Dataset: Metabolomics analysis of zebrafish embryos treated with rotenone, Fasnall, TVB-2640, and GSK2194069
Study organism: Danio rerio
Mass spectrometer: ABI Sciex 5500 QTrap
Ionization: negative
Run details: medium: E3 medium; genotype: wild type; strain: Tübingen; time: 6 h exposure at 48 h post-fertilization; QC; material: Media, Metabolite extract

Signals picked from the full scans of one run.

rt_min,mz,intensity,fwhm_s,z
0.77,253.217,1.3e3,6,-
0.77,269.249,1.1e3,5,-
0.98,227.202,2.0e3,14,-
1.34,253.217,1.8e3,20,-
1.37,255.230,3.2e4,17,-
1.37,227.202,3.3e3,22,-
1.50,143.108,3.6e4,13,-
1.70,93.035,5.7e5,9,-
1.70,195.045,4.8e5,9,-
1.70,269.249,6.3e3,16,-
2.59,88.052,1.8e5,10,-
2.59,73.030,2.7e4,119,-
3.02,87.009,2.3e4,14,-
3.06,71.014,3.0e2,12,-
3.09,44.998,2.0e6,121,-
3.29,62.033,1.4e6,48,-
3.33,59.014,7.3e5,74,-
3.39,59.015,1.0e5,74,-
3.69,147.045,9.3e5,14,-
5.48,78.960,2.1e2,14,-
5.56,78.960,2.9e2,13,-
5.78,99.009,1.5e3,13,-
5.91,79.957,3.9e3,12,-
6.24,128.035,2.0e5,12,-
6.24,120.012,6.0e4,13,-
6.27,102.056,1.1e6,9,-
6.27,99.009,2.3e3,9,-
6.38,79.957,6.3e3,9,-
6.47,88.040,7.5e5,10,-
6.47,115.004,1.6e5,12,-
6.70,115.004,3.0e4,13,-
6.70,73.033,6.2e3,114,-
6.76,71.014,4.2e3,7,-
6.79,120.012,5.5e4,5,-
7.13,120.012,2.8e5,11,-
7.13,74.007,7.6e4,15,-
7.16,120.012,3.1e5,8,-
7.35,115.004,9.2e3,12,-
7.47,115.004,1.1e4,56,-
7.54,120.012,3.7e4,14,-
7.96,71.014,3.1e3,17,-
7.99,99.009,2.6e3,25,-
8.19,71.014,2.8e3,8,-
8.22,111.009,2.4e4,7,-
8.22,173.009,3.0e3,10,-
8.52,71.014,3.1e3,8,-
8.78,87.009,1.8e3,35,-
